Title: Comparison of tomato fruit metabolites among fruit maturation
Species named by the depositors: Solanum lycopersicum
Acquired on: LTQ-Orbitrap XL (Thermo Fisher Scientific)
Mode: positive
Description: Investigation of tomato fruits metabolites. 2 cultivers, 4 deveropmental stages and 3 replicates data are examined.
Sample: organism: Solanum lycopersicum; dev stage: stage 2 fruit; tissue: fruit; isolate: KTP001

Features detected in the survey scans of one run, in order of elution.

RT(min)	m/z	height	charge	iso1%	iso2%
2.69	578.112	7.4e4	-	-	-
2.69	192.066	5.3e4	-	-	-
2.69	138.091	4.3e4	-	-	-
2.69	271.075	4.0e4	-	-	-
2.71	198.449	3.2e4	-	-	-
2.73	327.073	7.4e4	-	-	-
2.75	199.240	7.3e4	-	-	-
2.75	327.058	6.7e4	-	-	-
2.77	234.134	7.3e4	-	-	-
2.77	578.207	4.7e4	-	-	-
2.77	327.066	4.6e4	-	-	-
2.77	125.096	3.4e4	-	-	-
2.77	151.039	3.2e4	-	-	-
2.79	209.128	2.5e5	1	13	-
2.79	199.097	1.4e5	-	-	-
2.82	210.061	1.1e5	-	-	-
2.82	262.165	1.0e5	-	-	-
2.82	193.034	7.3e4	-	-	-
2.82	175.024	4.8e4	-	-	-
2.82	181.086	4.2e4	-	-	-
2.82	113.023	3.9e4	-	-	-
2.84	578.423	4.5e4	-	-	-
2.84	115.039	3.8e4	-	-	-
2.84	360.150	3.7e4	-	-	-
2.86	139.531	3.3e4	-	-	-
2.89	139.075	4.6e4	-	-	-
2.92	342.141	1.3e5	1	18	-
2.97	153.091	4.8e4	-	-	-
2.99	113.060	1.0e5	-	-	-
2.99	578.262	3.9e4	-	-	-
2.99	578.218	3.5e4	-	-	-
3.02	578.281	4.6e4	-	-	-
3.02	131.070	4.0e4	-	-	-
3.02	298.115	3.9e4	-	-	-
3.02	325.113	3.8e4	-	-	-
3.02	578.121	3.3e4	-	-	-
3.05	169.086	1.7e5	-	-	-
3.05	141.091	9.1e4	-	-	-
3.05	187.097	7.5e4	-	-	-
3.05	327.058	6.5e4	-	-	-
3.05	310.150	6.2e4	-	-	-
3.05	578.099	6.1e4	-	-	-
3.05	578.049	4.5e4	-	-	-
3.05	288.181	3.9e4	-	-	-
3.07	141.959	1.8e5	-	-	-
3.07	199.240	6.8e4	-	-	-
3.07	177.034	6.3e4	-	-	-
3.07	350.090	4.6e4	-	-	-
3.07	106.992	4.4e4	-	-	-
3.07	318.191	4.1e4	-	-	-
3.07	251.139	3.6e4	-	-	-
3.07	578.184	3.4e4	-	-	-
3.15	380.149	8.0e4	-	-	-
3.15	221.092	5.2e4	-	-	-
3.18	199.239	7.1e4	-	-	-
3.18	578.011	3.3e4	-	-	-
3.21	125.060	3.2e4	-	-	-
3.23	138.055	8.3e4	-	-	-
3.23	100.112	4.6e4	-	-	-
3.23	107.070	3.8e4	-	-	-
3.26	146.118	1.0e5	-	-	-
3.29	578.240	3.3e4	-	-	-
3.31	578.228	3.6e4	-	-	-
3.34	111.117	3.7e4	-	-	-
3.37	129.127	5.9e4	-	-	-
3.40	327.070	6.4e4	-	-	-
3.40	578.086	4.4e4	-	-	-
3.40	578.019	4.2e4	-	-	-
3.40	128.042	3.6e4	-	-	-
3.45	578.396	3.8e4	-	-	-
3.48	153.127	7.1e4	-	-	-
3.48	327.075	5.9e4	-	-	-
3.48	195.123	3.3e4	-	-	-
3.51	578.074	4.2e4	-	-	-
3.51	235.175	3.6e4	-	-	-
3.54	199.240	6.9e4	-	-	-
3.54	359.104	6.3e4	-	-	-
3.54	202.107	3.6e4	-	-	-
3.54	158.118	3.5e4	-	-	-
3.57	578.127	3.5e4	-	-	-
3.59	141.959	1.8e5	-	-	-
3.59	327.061	6.0e4	-	-	-
3.59	199.097	4.0e4	-	-	-
3.59	262.165	3.9e4	-	-	-
3.59	578.195	3.4e4	-	-	-
3.62	578.003	3.4e4	3	66	-
3.65	578.131	4.2e4	-	-	-
3.65	578.172	3.7e4	-	-	-
3.65	117.055	3.2e4	-	-	-
3.68	113.133	1.4e5	-	-	-
3.68	153.127	6.1e4	-	-	-
3.71	103.112	2.0e5	-	-	-
3.71	578.057	4.9e4	-	-	-
3.71	143.070	3.5e4	-	-	-
3.82	577.935	4.1e4	-	-	-
3.82	578.065	3.5e4	-	-	-
3.85	578.216	4.5e4	-	-	-
3.85	584.219	3.3e4	-	-	-
3.88	577.991	3.8e4	-	-	-
3.91	101.060	6.8e4	-	-	-
